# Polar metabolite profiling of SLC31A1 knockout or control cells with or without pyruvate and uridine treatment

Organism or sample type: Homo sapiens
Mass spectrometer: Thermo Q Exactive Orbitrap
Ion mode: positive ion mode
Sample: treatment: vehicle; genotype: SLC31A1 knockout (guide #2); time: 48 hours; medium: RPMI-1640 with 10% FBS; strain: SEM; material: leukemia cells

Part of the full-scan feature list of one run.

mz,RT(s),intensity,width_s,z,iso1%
904.105,589,6.6e4,9,-,-
256.030,589,6.0e4,12,-,-
153.066,589,5.4e4,19,-,-
498.144,589,5.3e4,13,-,-
247.092,591,3.1e5,10,-,-
216.087,591,2.5e5,10,-,-
205.082,591,2.1e5,13,-,-
660.040,591,1.7e5,9,-,-
386.091,591,1.6e5,9,-,-
450.004,591,1.5e5,13,-,-
166.013,591,1.5e5,16,-,-
277.102,591,1.5e5,21,-,-
173.056,591,1.5e5,39,-,-
752.063,591,1.4e5,12,-,-
180.066,591,1.3e5,12,-,-
295.112,591,1.2e5,33,-,-
182.165,591,1.1e5,271,-,-
247.166,591,1.1e5,49,-,-
74.023,591,1.1e5,13,-,-
441.161,591,1.0e5,7,-,-
436.107,591,1.0e5,107,-,-
262.092,591,1.0e5,19,-,-
85.028,591,7.9e4,15,-,-
97.027,591,7.1e4,21,-,-
264.090,591,7.1e4,21,-,-
157.133,591,6.8e4,479,-,-
172.080,591,6.4e4,12,-,-
154.050,591,6.4e4,9,-,-
161.128,591,6.3e4,12,-,-
154.044,591,6.1e4,13,-,-
421.107,591,6.0e4,15,-,-
446.093,592,2.8e5,6,-,-
380.117,592,2.3e5,18,-,-
251.088,592,2.3e5,9,-,-
97.028,592,1.8e5,15,-,-
489.113,592,1.8e5,10,-,-
877.036,592,1.8e5,12,-,-
509.042,592,1.7e5,13,-,-
402.086,592,1.6e5,9,-,-
72.044,592,1.6e5,10,-,-
156.029,592,1.5e5,24,-,-
357.080,592,1.3e5,75,-,-
574.159,592,1.2e5,28,-,-
160.060,592,1.2e5,50,-,-
265.103,592,1.2e5,80,-,-
213.087,592,1.1e5,24,-,-
242.066,592,1.0e5,19,-,-
253.067,592,9.2e4,24,-,-
229.082,592,8.6e4,25,-,-
461.357,592,7.8e4,10,-,-
129.066,592,7.1e4,13,-,-
272.076,592,6.2e4,12,-,-
183.029,592,5.7e4,25,-,-
137.059,592,5.7e4,12,-,-
427.085,592,5.4e4,12,-,-
301.066,592,5.3e4,16,-,-
423.111,592,4.7e4,9,-,-
131.034,594,3.9e5,19,-,-
472.128,594,3.7e5,66,-,-
347.095,594,3.5e5,15,-,-
174.040,594,3.4e5,27,-,-
112.039,594,2.2e5,49,-,-
323.107,594,1.5e5,31,-,-
315.058,594,1.5e5,13,-,-
194.044,594,1.2e5,15,-,-
277.150,594,1.1e5,13,-,-
465.991,594,1.0e5,22,-,-
127.039,594,9.4e4,27,-,-
149.071,594,8.9e4,27,-,-
362.107,594,8.7e4,36,-,-
140.126,594,8.1e4,135,-,-
146.081,594,6.8e4,97,-,-
170.045,594,6.3e4,34,-,-
107.008,594,5.0e4,6,-,-
356.128,594,5.0e4,9,-,-
138.055,595,4.0e5,15,-,-
189.196,595,3.6e5,69,-,-
625.111,595,3.4e5,13,-,-
296.096,595,3.3e5,62,-,-
167.068,595,2.0e5,16,-,-
597.999,595,1.6e5,25,-,-
182.045,595,1.1e5,16,-,-
490.139,595,1.0e5,18,-,-
422.128,595,8.6e4,29,-,-
420.317,595,8.4e4,104,-,-
290.086,595,7.6e4,33,-,-
350.107,595,7.4e4,77,-,-
217.082,595,5.9e4,18,-,-
146.045,595,5.9e4,9,-,-
181.097,595,5.3e4,38,-,-
184.009,597,2.2e5,25,-,-
630.066,597,1.6e5,18,-,-
451.118,597,1.3e5,21,-,-
251.185,597,1.3e5,56,-,-
405.007,597,1.3e5,10,-,-
233.026,597,9.7e4,18,-,-
230.140,597,8.1e4,89,-,-
212.043,597,7.4e4,9,-,-
340.026,597,5.8e4,18,-,-
233.085,597,5.1e4,12,-,-
160.133,597,4.9e4,38,-,-
144.065,598,2.3e5,33,-,-
319.076,598,1.7e5,19,-,-
352.122,598,1.6e5,16,-,-
255.064,598,1.1e5,10,-,-
209.077,598,8.7e4,60,-,-
371.059,598,8.4e4,26,-,-
422.034,598,8.0e4,13,-,-
205.191,598,8.0e4,50,-,-
192.070,598,7.5e4,22,-,-
309.226,598,7.3e4,100,-,-
88.112,598,6.6e4,96,-,-
151.096,598,6.5e4,462,-,-
215.055,600,3.7e5,15,-,-
266.087,600,3.7e5,65,-,-
392.117,600,2.3e5,33,-,-
615.149,600,1.9e5,13,-,-
368.117,600,1.8e5,46,-,-
306.081,600,1.5e5,25,-,-
260.053,600,1.5e5,12,-,-
278.123,600,1.1e5,12,-,-
506.013,600,1.1e5,30,-,-
351.091,600,1.0e5,44,-,-
338.118,600,8.6e4,42,-,-
388.144,600,7.4e4,36,-,-
285.071,600,6.3e4,9,-,-
132.102,600,4.4e4,125,-,-
129.018,601,3.1e5,24,-,-
757.080,601,1.9e5,13,-,-
234.108,601,1.4e5,21,-,-
396.111,601,1.1e5,67,-,-
276.118,601,1.0e5,19,-,-
177.066,601,8.3e4,7,-,-
197.044,601,8.1e4,25,-,-
430.118,601,7.9e4,30,-,-
412.107,601,7.6e4,36,-,-
213.160,601,6.9e4,174,-,-
216.050,601,6.0e4,48,-,-
136.039,601,5.9e4,21,-,-
139.039,601,5.0e4,15,-,-
308.068,601,3.8e4,10,-,-
481.098,603,1.1e5,23,-,-
414.075,603,8.2e4,15,-,-
398.127,603,7.8e4,42,-,-
255.048,603,6.5e4,10,-,-
407.116,603,6.5e4,16,-,-
261.079,603,6.2e4,23,-,-
98.096,603,6.1e4,9,-,-
229.199,603,4.5e4,35,-,-
322.076,604,3.6e5,30,-,-
325.075,604,2.8e5,24,-,-
245.065,604,1.2e5,78,-,-
658.024,604,1.2e5,12,-,-
307.076,604,1.0e5,20,-,-
381.041,604,9.5e4,21,-,-
144.138,604,9.1e4,476,-,-
287.039,604,8.3e4,9,-,-
405.099,604,6.8e4,27,-,-
445.976,604,6.2e4,32,-,-
159.029,604,5.5e4,21,-,-
424.088,604,5.5e4,11,-,-
234.061,604,5.3e4,54,-,-
302.107,604,5.3e4,9,-,-
444.078,604,5.2e4,9,-,-
187.071,604,5.0e4,15,-,-
337.087,606,4.0e5,21,1,14
226.056,606,2.0e5,12,-,-
439.018,606,1.4e5,12,-,-
244.045,606,1.4e5,12,-,-
164.055,606,1.3e5,36,-,-
595.112,606,1.1e5,14,-,-
318.080,606,8.6e4,66,-,-
442.098,606,5.0e4,26,-,-
114.055,606,5.0e4,9,-,-
248.076,607,4.2e5,18,1,9
249.045,607,1.0e5,14,-,-
421.334,607,6.8e4,65,-,-
366.101,607,6.6e4,96,-,-
142.050,607,4.8e4,53,-,-
247.056,607,4.8e4,17,-,-
267.090,607,4.5e4,36,-,-
155.034,607,4.0e4,12,-,-
358.097,609,2.4e5,45,-,-
444.133,609,2.4e5,62,-,-
206.066,609,1.4e5,39,-,-
353.106,609,1.1e5,39,-,-
235.092,609,8.2e4,20,-,-
165.113,609,6.4e4,205,-,-
195.003,609,5.9e4,9,-,-
386.128,609,5.5e4,26,-,-
514.120,609,4.8e4,20,-,-
246.985,609,4.7e4,8,-,-
241.154,609,4.3e4,9,-,-
171.186,609,4.1e4,286,-,-
349.053,610,4.1e5,12,1,11
363.052,610,2.5e5,20,-,-
204.050,610,2.2e5,12,-,-
166.065,610,1.4e5,20,-,-
447.073,610,1.1e5,105,-,-
209.003,610,7.7e4,24,-,-
277.139,610,7.4e4,9,-,-
371.035,610,5.1e4,8,-,-
198.149,610,3.6e4,17,-,-
247.044,610,3.3e4,9,-,-
137.046,612,2.5e5,12,-,-
246.060,612,1.7e5,36,-,-
418.096,612,7.8e4,29,-,-
390.063,612,7.7e4,46,-,-
168.029,612,5.0e4,11,-,-
416.138,612,4.8e4,48,-,-
103.058,612,4.0e4,21,-,-
264.071,613,2.5e5,40,-,-
335.096,613,1.1e5,41,-,-
449.089,613,1.1e5,49,-,-
262.103,613,7.3e4,26,-,-
248.124,613,7.1e4,18,-,-
461.358,613,6.3e4,94,-,-
425.092,613,6.3e4,55,-,-
529.082,613,5.5e4,32,-,-
317.085,613,4.5e4,32,-,-
512.160,613,4.1e4,17,-,-
158.045,613,4.1e4,14,-,-
438.122,613,3.8e4,11,-,-
128.071,613,3.3e4,9,-,-
190.199,613,3.2e4,17,-,-
176.092,613,3.1e4,11,-,-
433.094,615,2.0e5,50,1,23
401.069,615,1.5e5,26,-,-
254.087,615,3.2e4,11,-,-
221.077,616,1.8e5,12,-,-
236.076,616,1.1e5,72,-,-
332.060,616,9.8e4,56,-,-
142.026,616,8.4e4,12,-,-
584.143,616,4.4e4,41,-,-
314.107,618,2.9e5,41,-,-
482.113,618,7.3e4,37,-,-
207.061,618,4.9e4,58,-,-
488.003,618,4.4e4,8,-,-
444.378,618,4.3e4,27,-,-
391.086,619,3.7e5,40,1,17
390.102,619,1.2e5,56,-,-
172.024,619,5.3e4,24,-,-
402.123,619,4.5e4,9,-,-
194.066,619,3.7e4,8,-,-
234.097,619,3.1e4,18,-,-
346.039,621,7.4e4,8,-,-
454.153,621,4.3e4,15,-,-
143.045,621,3.3e4,14,-,-
314.074,622,1.0e5,17,-,-
112.050,622,7.0e4,14,-,-
409.111,622,6.4e4,20,-,-
463.070,624,1.6e5,18,-,-
243.026,624,8.2e4,18,-,-
248.087,624,7.4e4,20,-,-
322.112,624,4.6e4,14,-,-
360.054,624,4.5e4,18,-,-
304.102,625,6.3e4,14,-,-
405.112,625,6.1e4,52,-,-
357.055,625,5.0e4,8,-,-
283.018,625,3.5e4,12,-,-
408.112,627,2.2e5,43,-,-
369.052,627,1.6e5,15,-,-
484.128,627,1.5e5,20,-,-
489.084,627,1.3e5,14,-,-
284.097,627,5.7e4,82,-,-
245.026,627,5.5e4,8,-,-
340.122,627,4.7e4,17,-,-
290.145,627,4.3e4,8,-,-
345.041,628,1.8e5,17,-,-
273.072,628,9.6e4,18,-,-
386.093,628,8.6e4,17,-,-
285.071,628,7.4e4,24,-,-
618.145,628,6.2e4,20,-,-
385.086,628,5.6e4,11,-,-
295.084,628,5.5e4,64,-,-
383.128,628,5.2e4,8,-,-
285.093,628,4.8e4,8,-,-
494.112,628,4.6e4,12,-,-
467.100,628,4.0e4,14,-,-
298.055,628,3.8e4,21,-,-
313.143,628,3.5e4,18,-,-
223.075,630,3.8e5,14,-,-
317.047,630,1.3e5,30,-,-
440.102,630,1.0e5,30,-,-
523.129,630,7.4e4,63,-,-
354.101,630,7.4e4,35,-,-
314.086,630,6.8e4,17,-,-
540.156,630,6.4e4,27,-,-
482.149,630,4.0e4,18,-,-
429.061,630,3.8e4,14,-,-
382.096,630,3.6e4,18,-,-
490.140,630,3.1e4,8,-,-
227.055,631,3.1e5,15,-,-
370.132,631,2.1e5,15,-,-
184.048,631,2.0e5,14,-,-
259.045,631,1.8e5,27,-,-
442.117,631,1.7e5,82,-,-
415.084,631,1.1e5,18,-,-
522.202,631,8.7e4,26,-,-
363.031,631,7.7e4,14,-,-
389.129,631,6.6e4,8,-,-
346.056,631,5.2e4,43,-,-
405.064,631,4.3e4,15,-,-
524.124,631,3.0e4,12,-,-
304.065,633,3.9e5,20,1,13
348.055,633,3.5e5,15,1,12
305.049,633,2.9e5,26,1,12
289.054,633,2.4e5,27,-,-
431.078,633,1.6e5,41,-,-
424.107,633,1.3e5,78,-,-
367.096,633,1.3e5,58,-,-
389.069,633,1.1e5,53,-,-
300.091,633,9.5e4,27,-,-
361.075,633,7.3e4,59,-,-
232.042,633,6.2e4,30,-,-
453.086,633,5.4e4,24,-,-
209.044,633,5.3e4,27,-,-
316.065,633,5.2e4,89,-,-
182.077,633,4.5e4,26,-,-
189.039,633,4.1e4,21,-,-
163.071,633,3.7e4,17,-,-
177.066,633,3.7e4,12,-,-
115.050,633,3.4e4,21,-,-
261.071,634,2.7e5,14,-,-
279.070,634,1.9e5,38,-,-
312.092,634,1.8e5,41,-,-
274.056,634,1.8e5,27,-,-
171.005,634,1.4e5,12,-,-
318.092,634,1.3e5,14,-,-
271.044,634,1.2e5,30,-,-
346.086,634,6.0e4,30,-,-
388.029,634,4.6e4,6,-,-
392.968,634,4.4e4,21,-,-
310.112,634,4.0e4,14,-,-
426.123,636,2.6e5,62,1,19
167.034,636,1.7e5,20,-,-
301.052,636,1.5e5,20,-,-
282.081,636,1.2e5,18,-,-
334.076,636,9.6e4,29,-,-
185.044,636,9.2e4,21,-,-
447.067,636,9.2e4,6,-,-
286.055,636,7.8e4,27,-,-
377.070,636,7.7e4,98,-,-
195.029,636,6.5e4,46,-,-
333.081,636,6.5e4,24,-,-
388.085,636,6.1e4,69,-,-
421.095,636,6.0e4,50,-,-
303.070,636,5.7e4,73,-,-
323.060,636,5.7e4,20,-,-
297.059,636,5.5e4,61,-,-
496.110,636,4.6e4,11,-,-
229.034,636,4.3e4,21,-,-
403.097,636,3.8e4,12,-,-
420.112,636,3.8e4,23,-,-
400.107,636,3.7e4,11,-,-
350.070,637,3.0e5,58,1,15
319.063,637,2.6e5,47,-,-
338.071,637,2.1e5,29,-,-
213.039,637,1.4e5,23,-,-
373.074,637,1.2e5,71,-,-
365.105,637,1.2e5,33,-,-
231.050,637,1.1e5,23,-,-
403.084,637,1.1e5,59,-,-
458.022,637,1.0e5,12,-,-
225.039,637,9.1e4,24,-,-
287.039,637,8.4e4,27,-,-
205.082,637,8.4e4,12,-,-
251.095,637,6.4e4,29,-,-
168.011,637,6.2e4,35,-,-
327.070,637,5.8e4,59,-,-
211.024,637,5.5e4,40,-,-
297.021,637,5.2e4,11,-,-
384.112,637,5.0e4,102,-,-
160.076,637,4.8e4,67,-,-
203.055,637,4.7e4,14,-,-
506.112,637,4.5e4,52,-,-
423.123,637,3.8e4,26,-,-
169.013,637,3.7e4,11,-,-
179.034,637,3.7e4,17,-,-
153.018,637,3.7e4,11,-,-
151.039,637,3.6e4,15,-,-
219.050,639,3.5e5,12,-,-
411.112,639,3.5e5,17,-,-
261.060,639,2.5e5,23,-,-
276.071,639,2.5e5,75,-,-
363.091,639,2.3e5,61,-,-
277.055,639,1.6e5,30,-,-
201.039,639,1.4e5,20,-,-
441.065,639,1.3e5,20,-,-
368.080,639,1.3e5,63,-,-
265.055,639,1.2e5,12,-,-
310.076,639,9.8e4,75,-,-
383.117,639,9.7e4,33,-,-
476.032,639,9.2e4,11,-,-
208.045,639,7.8e4,74,-,-
139.039,639,7.5e4,29,-,-
348.091,639,7.2e4,83,-,-
448.119,639,6.8e4,30,-,-
321.081,639,5.9e4,64,-,-
439.018,639,5.7e4,9,-,-
